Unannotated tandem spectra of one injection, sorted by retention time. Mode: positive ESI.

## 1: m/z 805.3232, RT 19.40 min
81.0610:4 83.0230:6 85.0511:1 86.0730:2 95.1021:11 95.9911:1 109.0940:8 111.1101:4 123.1230:6 137.1000:3 151.1481:2 171.1850:2 184.1620:12 184.9510:6 198.1030:2 249.1900:3 266.2540:3 267.0470:2 280.1680:6 282.2380:1 292.1600:2 310.2721:100 310.7790:1 311.2511:2 413.1880:3 414.1800:4 415.3920:1 507.3091:4 622.5640:3 746.6381:1 770.1670:2

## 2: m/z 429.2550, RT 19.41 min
57.0000:4 71.0320:1 72.9710:2 91.0960:1 99.0200:1 139.0580:1 140.1160:1 149.0370:1 166.9790:1 185.1210:1 186.0930:1 203.1021:4 204.1770:4 205.1910:3 261.0290:2 317.1551:32 340.4110:2 359.0270:6 373.2470:100

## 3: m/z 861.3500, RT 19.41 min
74.0110:29 81.0591:11 83.0401:7 85.1200:4 88.0860:4 96.9830:7 109.0141:10 111.0440:5 123.1600:12 134.0131:4 136.9120:4 171.0770:6 179.1640:3 184.0020:22 227.9130:3 249.2370:10 266.0191:4 283.1190:11 292.2570:5 295.3180:3 306.8370:3 309.0680:4 310.2370:100 323.1140:3 365.0341:4 506.9730:6 507.4181:10 519.2370:5 523.6620:3 555.1410:3 568.0000:3 584.0130:3 663.0021:3 676.0370:3 677.5280:3 818.5140:5

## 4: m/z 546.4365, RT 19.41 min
59.9730:4 71.0100:5 84.9811:4 86.0700:10 89.0660:8 104.0760:79 105.0391:3 109.1241:3 119.0631:4 123.0930:4 124.9491:5 133.0540:9 146.9411:11 158.9080:8 164.9820:4 177.1860:4 184.0570:70 189.0301:6 206.9830:3 227.0320:21 245.1840:15 291.2450:7 341.2801:24 364.2480:5 403.1870:5 409.4001:9 420.2570:3 428.9860:3 429.4740:3 430.2020:8 485.2770:3 487.2990:100 511.3770:48 528.3840:11 529.2830:5 529.6240:3

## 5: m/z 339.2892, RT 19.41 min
54.9580:10 56.9841:32 66.9321:9 69.0940:18 70.9921:17 81.0790:14 83.0591:27 85.0180:12 95.0880:18 96.0360:4 97.1320:19 101.0031:4 107.1301:6 109.0820:10 111.0370:17 121.1290:13 123.0860:6 124.9910:5 135.0900:9 147.1520:5 149.0920:6 158.9541:4 161.1270:4 163.1240:4 175.0370:6 184.9700:5 189.0710:5 198.9991:3 227.1540:5 241.1121:4 257.2610:20 279.1170:4 283.1891:100 304.3400:4 321.3221:15 322.2391:4

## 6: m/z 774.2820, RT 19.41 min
69.0191:3 71.0510:4 81.0070:7 82.1100:3 83.0771:9 85.0780:4 95.0560:11 109.0290:14 110.1420:4 111.1190:4 112.1421:4 123.1420:10 124.1000:3 126.0140:3 146.8330:3 171.0890:3 183.9870:33 240.9620:3 249.1341:5 250.2140:8 252.2860:9 253.2231:3 267.1891:6 268.2070:6 279.3241:5 293.1711:4 296.2430:7 297.2760:10 310.3590:57 311.3160:100 335.2720:3 468.0001:5 509.8120:7 513.8921:3 577.8361:3 715.2450:3

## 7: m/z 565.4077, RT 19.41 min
59.9490:2 86.0311:5 87.0510:1 104.0800:100 105.1291:23 109.1060:1 123.1431:1 124.9850:3 184.0690:10 185.0540:4 219.0670:1 253.0941:1 353.0740:4 353.3950:2 409.2760:10 491.4321:2 509.3850:21 547.3470:2

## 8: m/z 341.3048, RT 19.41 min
56.9440:49 68.9760:21 71.0301:43 72.9130:30 81.0230:44 83.0210:15 85.1100:30 91.0270:45 93.0870:31 95.0550:62 97.0700:26 101.0500:21 105.0190:57 107.1300:34 109.0561:49 111.0951:23 119.0940:23 121.1261:38 123.1560:40 133.0680:21 135.1310:33 147.1131:22 149.0320:37 161.1230:38 163.0880:100 175.0910:24 177.1661:25 187.1500:22 189.2130:16 191.1440:16 199.0690:20 203.2101:18 217.1150:15 231.1750:34 285.3570:24 325.2711:82

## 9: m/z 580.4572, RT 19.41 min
81.0630:1 115.0090:2 121.0070:1 123.1031:11 133.0531:2 148.9621:2 184.0780:4 309.3470:12 326.2570:2 366.3280:100 367.1121:1 392.3430:2 412.1080:1 544.5100:1 545.5770:1 562.6310:1

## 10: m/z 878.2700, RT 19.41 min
75.9500:5 80.8820:9 82.9990:17 89.0830:7 95.0820:14 104.1320:5 109.1090:11 123.0851:8 144.0250:5 154.0720:7 181.9860:11 184.0381:100 212.1270:6 226.2650:5 234.9610:5 238.0160:5 255.2460:5 266.0201:5 282.1090:10 393.1950:6 422.1481:7 457.6730:6 458.3190:6 477.2100:6 508.2440:6 560.6390:6 574.2770:7 589.9980:86 605.6851:5 650.0530:6 721.4980:9 726.1470:8 737.5610:5 772.0201:5 772.3220:5 780.2610:5

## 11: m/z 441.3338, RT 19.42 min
56.9860:27 67.0880:7 69.0750:9 71.0100:8 81.0350:12 83.0370:14 95.1050:18 97.0720:12 99.0061:100 102.0450:8 109.1090:21 111.1350:10 121.0601:9 123.1200:13 125.1040:8 126.9901:9 135.0960:9 139.1010:9 149.0830:12 153.1500:11 159.0291:38 181.0291:29 199.1331:19 202.1841:8 203.0970:9 265.3180:18 283.1760:8 329.1601:14 339.2690:12 341.3321:17 352.0561:38 367.2671:21 381.2910:46 385.2231:88 395.2020:8 423.3800:14

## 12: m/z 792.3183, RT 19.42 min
70.8910:7 74.0050:4 80.9980:9 83.0650:12 83.9990:4 95.0610:10 97.0230:19 98.0461:9 111.1380:7 112.1440:5 124.8301:4 126.1340:4 184.0901:100 185.0201:19 186.0370:6 236.2880:4 254.1571:4 268.1820:9 269.3120:10 270.2910:8 294.2660:7 295.2940:12 296.2900:18 311.2151:6 475.8810:23 476.2330:12 490.1010:39 491.0230:42 491.9781:11 519.9011:11 534.0941:14 535.0020:21 535.8231:5 704.4370:5 730.2390:4 774.2980:45

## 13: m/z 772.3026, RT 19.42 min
68.9901:19 70.0350:6 71.0391:9 73.9980:11 83.0571:24 84.0980:6 85.0660:8 86.0631:3 97.1170:25 98.0810:9 111.0540:13 112.0660:7 126.1430:4 140.1250:5 154.1860:3 168.0990:3 182.1630:4 184.0560:33 185.0500:7 196.1990:4 225.1640:5 239.0840:8 268.3350:17 269.2510:29 294.2840:18 295.2740:29 299.0780:3 490.0310:100 491.1021:65 533.8831:19 534.3190:18 535.0780:28 647.1360:4 661.0571:3 689.3470:4 729.2420:11

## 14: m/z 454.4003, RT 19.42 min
57.0020:2 70.9691:2 83.1011:2 85.0701:1 88.0460:9 95.0550:4 97.0720:2 100.1180:1 109.1390:2 111.1100:2 113.0620:1 125.0310:1 133.0350:1 135.0020:2 142.0231:68 163.1350:1 170.2100:1 175.1491:1 185.0631:2 187.8670:2 210.1070:1 228.2141:1 270.1821:2 313.3450:100 326.0810:2 354.1530:2 356.9071:2 370.3100:1 372.2231:1 398.2940:3 400.2601:1 401.4300:6 418.5001:4 419.3961:14 436.2250:2 437.3340:3

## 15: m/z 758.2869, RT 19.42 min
68.9190:3 71.0170:1 83.0020:2 86.1080:3 97.0700:1 104.1210:1 111.1090:1 121.1310:1 124.9720:2 148.9360:2 167.0660:3 184.0060:100 185.0560:1 221.0211:2 225.0780:3 239.0560:2 280.0720:1 280.9820:2 299.0540:13 355.0270:4 358.8550:3 359.1671:2 415.0100:4 429.0630:3 476.0730:19 503.0760:1 520.0850:12 575.7891:1

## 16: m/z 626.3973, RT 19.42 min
72.9810:4 80.9720:2 91.0281:3 142.1040:4 148.9230:7 151.0580:3 166.9831:8 202.1670:4 221.0880:19 222.0800:7 223.0950:13 225.1001:23 226.0600:10 227.0201:12 238.9870:35 240.1970:13 241.1151:17 280.8840:3 295.0961:15 296.1120:7 297.0800:17 298.8700:6 299.2270:7 300.0651:5 301.0280:10 313.3491:12 314.2410:10 355.3310:2 368.2940:24 369.0990:7 371.0760:9 371.4040:4 373.3591:4 429.2550:100 485.4320:77 555.1840:4

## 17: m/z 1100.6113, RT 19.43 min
81.0140:8 89.0290:7 95.0571:13 96.9871:9 123.0630:5 129.1350:7 179.0240:4 220.8000:7 227.1250:8 237.1510:4 258.9970:4 310.2010:100 313.3530:72 314.8080:4 327.9220:7 422.9430:5 444.2241:12 466.2371:8 471.2710:6 494.7811:5 568.3780:5 583.8730:8 595.4391:7 613.8680:6 645.1711:5 722.9800:7 751.6251:5 752.8391:5 803.8020:4 880.1540:5 881.0950:6 892.1070:5 896.9920:6 948.7660:4 957.8390:7 1064.4800:6

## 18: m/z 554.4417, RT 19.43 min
81.0260:3 84.9860:1 87.9750:1 95.0010:2 115.0440:2 123.1240:15 132.9860:1 202.2060:2 216.1641:1 223.0950:5 223.9990:2 227.1560:2 239.0350:1 241.0060:4 242.2160:1 255.1061:1 283.2330:10 298.2570:1 300.1450:2 301.1140:5 339.8351:1 340.3660:100 354.2600:4 355.0350:6 366.3820:3 371.0400:1 373.0381:1 378.3260:3 413.2570:24 454.4051:2 501.3630:2 501.7440:1 518.4580:2 519.3580:2 536.5210:2 537.3140:1

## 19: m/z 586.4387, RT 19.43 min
102.1320:100 104.0760:2 418.2670:1 429.2860:8 473.3250:3 474.2970:11 485.2560:7 527.4120:8 529.5320:1 530.3591:12

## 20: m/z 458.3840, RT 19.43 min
56.9160:6 71.0450:11 73.9680:17 83.0260:6 84.9800:9 87.9970:13 95.0790:5 109.0800:21 118.9591:7 121.0351:7 127.1210:100 132.9841:6 139.0670:13 147.0261:5 153.0420:32 159.0070:9 165.1641:5 167.1720:7 181.1140:57 185.0580:13 195.1481:14 199.0640:37 201.9510:7 203.1440:54 233.1331:38 245.1500:8 308.3180:37 315.0970:8 329.0450:9 346.1880:6 367.3010:30 385.2661:91 402.1600:31 440.3701:5 441.1840:8 441.5321:8

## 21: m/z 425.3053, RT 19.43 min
56.9970:63 66.9941:6 68.9891:13 71.0680:11 81.0920:13 82.9560:7 84.9910:6 95.0770:16 97.0861:8 99.0720:9 109.1020:8 121.0801:10 123.0981:22 135.0790:10 137.1190:7 139.0960:7 147.0630:6 149.0710:16 163.0831:11 165.0620:21 201.0050:11 203.1120:14 205.1700:9 245.0841:8 256.8770:14 257.1941:19 271.2881:6 299.1230:9 313.2330:82 341.0590:9 351.0670:9 369.1960:100 369.6660:7 379.4480:6 397.4241:9 407.2230:10

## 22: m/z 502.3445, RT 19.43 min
88.0420:11 89.0111:6 95.0310:4 119.0701:4 120.9590:3 123.1201:4 125.0781:3 133.0950:3 148.9080:6 164.8390:3 167.0770:3 201.0130:5 265.2280:2 280.9270:2 299.0080:13 309.3221:2 337.1820:2 341.2480:2 344.9420:4 347.2531:5 359.1851:3 362.3871:3 374.0891:5 377.3101:2 391.2730:5 403.1930:2 414.8781:3 415.2200:2 429.2610:17 430.2680:100 447.3040:9 467.3911:7 468.4451:5 485.0591:2 485.3781:8 486.3701:71

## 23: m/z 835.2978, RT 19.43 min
81.0331:22 94.9570:92 97.0720:38 123.0960:29 135.0510:13 176.9570:12 184.0760:100 184.9701:56 204.9260:17 210.0301:13 211.2421:31 239.0470:37 241.0110:37 282.0490:25 299.0840:22 301.0271:19 320.3350:16 326.2600:15 352.7400:14 355.9571:39 356.8811:51 384.9940:24 385.3331:21 399.4601:22 403.2941:16 427.0201:13 436.8270:15 441.9350:14 443.9510:20 483.8150:15 490.0080:15 498.8520:21 510.7230:24 526.1461:20 667.5211:15 783.8860:16

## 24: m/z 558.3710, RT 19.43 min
58.8970:1 73.9781:56 85.1161:1 113.8890:1 123.1200:2 132.9700:1 233.1110:1 243.1860:2 257.2801:2 279.2510:1 284.2740:1 284.7660:1 290.0910:2 297.2350:1 299.1730:1 303.2300:1 324.8851:2 369.3650:2 373.2500:4 383.4660:1 397.3610:2 400.2000:1 411.2220:2 428.8830:5 429.2831:100 429.9200:3 446.2780:2 460.2831:1 484.8500:1 485.3190:96 486.0700:2 502.1740:3 502.4900:1 522.0220:1 523.5240:2 540.3590:1

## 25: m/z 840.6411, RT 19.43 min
93.0021:1 100.0171:1 102.0970:1 103.9430:2 116.9881:1 124.0380:1 127.9860:1 184.0520:30 184.8690:1 226.8460:1 227.2650:100 228.1800:44 271.2511:3 283.1420:2 301.0811:2 340.3390:6 341.4110:8 341.9360:1 342.3490:3 368.8020:1 391.2991:1 413.2310:2 423.5040:1 432.2000:1 449.3080:2 450.1360:2 456.8401:1 507.2690:1 585.0701:2 603.5031:1 655.8691:2 795.6550:2

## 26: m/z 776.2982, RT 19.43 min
141.0820:23 168.0431:16 184.0101:100 185.0370:38 239.2360:22 282.1570:92 311.3210:20 311.9441:16 393.1411:21 400.8610:31 413.3210:18 426.9410:23 427.7811:64 468.7951:23 469.8920:58 472.3120:20 476.0721:41 484.8310:21 510.8260:24 511.7940:59 512.1830:25 515.7640:58 516.1180:25 517.0340:17 519.8940:33 520.9691:16 521.3260:22 522.7261:26 527.8320:15 543.9870:20 579.6511:37 580.1500:30 592.9300:45 606.9550:39 611.8651:24 717.0010:69

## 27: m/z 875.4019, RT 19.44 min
82.9701:4 85.9521:3 87.0120:7 88.0220:100 100.1240:2 100.9870:3 102.1230:10 183.9820:18 193.0820:2 203.1020:2 248.9870:3 252.2221:2 301.0641:3 306.1721:3 401.0651:9 428.4440:6 434.9990:3 437.4751:2 447.1830:3 449.2780:11 485.1360:2 485.5870:2 507.1540:2 508.7921:4 509.2430:2 510.4030:3 514.9921:3 588.7890:3 598.4521:3 612.4360:2 622.7040:2 683.8660:2 709.2080:3 722.2440:2 801.8600:2 829.8150:2

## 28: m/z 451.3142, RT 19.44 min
56.9870:14 59.9670:13 60.9790:4 67.0180:4 68.9960:8 70.9840:17 81.0100:6 85.0860:10 89.1120:6 95.0180:8 97.1210:11 108.9920:9 110.0710:5 111.0410:5 125.1190:5 135.0641:6 137.1500:8 139.0741:5 142.0491:4 149.0010:12 164.8560:7 166.9780:4 240.9610:6 283.1301:5 297.2361:8 325.1010:5 339.0250:7 340.2780:70 362.3021:100 377.2941:7 391.3540:14 395.3730:37 415.4651:9 423.2310:7 433.4490:28 433.8990:5

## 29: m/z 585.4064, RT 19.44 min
80.9910:2 88.0450:2 100.1250:8 101.0730:2 102.0831:2 123.0100:2 125.0600:1 133.1500:2 184.0440:2 202.1290:3 323.3251:2 341.2800:3 385.3400:1 409.2160:1 413.4111:2 417.0630:6 417.4270:8 455.3741:1 472.8491:3 473.3590:94 486.3320:3 511.3670:2 525.1380:1 526.3120:2 529.3550:100 529.9641:4 539.2490:1 567.2930:3 567.6700:1

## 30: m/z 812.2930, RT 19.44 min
81.0040:2 86.0251:5 104.0440:3 124.9780:3 166.0861:2 184.0780:100 275.8690:2 318.1651:4 391.3470:2 400.7000:3 413.0040:3 584.0560:2 584.5610:3 584.9451:9 615.8920:2 617.4680:4 626.1690:3 631.5261:4 640.3540:2 642.0430:25 654.1450:2 655.0930:2 656.0400:7 681.9410:2 690.1240:2 698.0790:2 710.1520:5 726.1810:13 739.7780:2 740.2290:25 750.2051:2 754.3170:2 755.5571:2 768.2840:2 796.1250:3 796.4530:4

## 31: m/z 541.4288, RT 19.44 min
57.0060:2 80.9690:3 89.0211:2 99.1341:1 102.1141:3 104.1101:2 120.9940:1 123.0690:17 124.0990:5 133.1410:2 185.0601:1 201.9001:1 203.1001:1 223.0020:1 225.1231:2 284.3120:8 284.9690:3 300.1780:4 301.2850:5 317.3280:1 340.3290:35 340.7730:2 341.3651:75 341.8891:4 367.0981:1 373.1550:5 397.0580:1 429.3220:34 438.3230:1 441.2861:1 479.9460:3 485.3190:17 485.8090:3 505.3550:1 523.5131:2 541.4221:100

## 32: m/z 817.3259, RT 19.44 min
69.9540:4 81.0021:11 84.0300:7 86.0540:66 111.0290:4 121.1190:5 130.0620:6 184.0970:100 184.9260:14 219.1630:18 265.1620:12 301.0320:5 308.3081:5 333.2771:4 346.0560:10 350.9940:6 365.1690:5 413.2411:10 418.9931:5 427.2440:15 430.3930:4 463.0140:5 513.9661:5 524.1470:5 541.8810:13 573.4150:6 586.0320:6 590.1810:9 593.5210:5 605.3280:5 629.8790:5 634.5690:10 647.4490:6 724.2120:4 757.4000:4 783.5220:5

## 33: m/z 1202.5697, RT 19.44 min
134.8590:3 176.9910:8 196.9990:11 232.0760:5 237.9750:7 239.0010:7 284.9300:9 289.0200:3 344.0991:15 359.4030:6 365.2331:5 376.7780:13 413.2700:78 415.2400:12 435.1320:4 461.4360:14 567.3230:3 609.2530:8 640.8110:5 667.0570:24 679.8760:5 704.1400:4 730.1980:6 763.7340:4 795.2720:8 812.3480:100 813.1500:7 930.1490:8 1144.1951:7

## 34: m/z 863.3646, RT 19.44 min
74.0240:100 98.1120:32 160.9210:12 177.1811:15 184.0231:71 185.9380:13 200.9190:15 266.0700:13 268.2841:13 279.0751:13 311.0870:17 312.3671:23 324.1290:12 379.0451:25 405.4270:20 415.8981:12 437.3470:21 473.2340:21 490.0471:17 507.0461:34 507.3510:26 515.3821:20 534.0010:36 549.0441:18 557.1340:15 590.9170:34 594.5830:16 613.3800:30 677.9190:12 679.6540:13 702.1401:15 761.3730:16 772.0090:25 772.3600:61 845.2090:37 845.7300:22

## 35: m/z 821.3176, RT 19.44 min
83.0420:19 84.9340:23 121.1410:23 123.0160:20 135.0830:20 148.9240:19 180.1160:19 184.0750:100 265.2340:18 294.1450:32 311.2731:30 485.1251:22 486.7880:18 507.3170:61 508.3361:42 521.4041:21 522.1760:50 533.9530:38 542.7880:23 603.4760:26 627.5460:18 632.0470:18 687.4111:21 688.1320:22 710.8660:23 715.9430:18 716.3561:26 730.1270:25 730.6771:26 758.3760:21 761.5570:19 762.4470:24 768.1890:38 772.2870:22 786.4360:59 803.6220:20

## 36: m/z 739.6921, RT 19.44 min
81.0140:2 100.0450:1 102.0730:3 142.0750:1 156.1010:2 184.0171:4 200.0921:2 203.0971:2 283.2330:9 313.2851:16 339.9771:2 340.3830:100 341.1121:1 366.3830:4 422.4320:3 438.4911:5 440.2730:2

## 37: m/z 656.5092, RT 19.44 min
66.9330:4 69.0751:1 70.9900:2 81.0240:4 83.0751:1 84.0240:2 95.0420:5 104.1330:3 109.0440:11 123.0640:12 137.0381:2 155.0420:7 172.9990:7 184.1000:6 221.2781:2 229.2441:1 265.1750:2 311.2930:13 328.3450:4 368.3630:100 368.9371:2 383.2401:42 394.3621:4 411.1250:1 450.3600:2 453.2041:2 467.3560:83 468.3670:1 481.4661:3 502.9581:1 582.3831:3 583.4020:4 583.8760:1 638.1771:2 639.2310:1 656.5020:63

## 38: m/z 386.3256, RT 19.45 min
57.0681:32 69.0350:17 71.0501:10 72.8930:28 81.0630:14 83.0230:18 85.0490:13 91.0141:24 95.0040:13 98.0690:11 99.1111:13 109.0110:10 111.0680:17 113.0800:14 149.0370:32 149.9510:16 167.0010:22 168.0321:11 221.2170:21 222.0611:37 225.0000:100 226.0331:100 227.0100:19 227.9610:16 229.1300:10 239.1720:48 240.1060:45 295.2430:11 296.0051:19 298.9260:10 300.0500:49 313.2940:31 313.8290:9 327.0651:10 368.3231:31 369.0710:10

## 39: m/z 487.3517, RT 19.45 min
60.0470:1 61.9580:1 68.9420:2 95.0640:1 98.1330:2 102.0880:2 111.0950:6 121.0581:2 129.0730:1 133.0230:1 139.1101:5 148.9071:1 157.0570:20 180.9720:2 200.9860:2 203.2010:1 287.3611:2 318.2081:1 318.9880:1 341.2840:2 346.3720:22 374.3060:10 375.2170:18 429.0480:1 430.2500:30 431.2840:100 451.5260:1 469.3160:3

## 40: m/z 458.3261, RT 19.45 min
71.0521:8 74.0441:15 83.0110:6 88.0390:19 89.1221:5 95.0290:5 97.1150:6 102.1171:5 109.0631:22 111.1431:4 119.1110:5 121.0400:7 127.1100:100 133.0980:6 139.0510:11 150.9780:4 153.0840:21 158.9701:7 181.0550:25 185.1380:13 189.0410:6 195.1211:6 199.0880:52 203.0710:49 209.2260:5 233.1781:32 308.3150:34 315.1731:12 329.3450:5 367.3920:8 381.3351:5 385.2610:24 402.2680:26 423.3121:6 440.2630:7 441.2740:18

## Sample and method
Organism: Homo sapiens
Mass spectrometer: Orbitrap Eclipse
Material: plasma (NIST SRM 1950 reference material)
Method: MS/MS in quadrupole linear ion trap
Dataset: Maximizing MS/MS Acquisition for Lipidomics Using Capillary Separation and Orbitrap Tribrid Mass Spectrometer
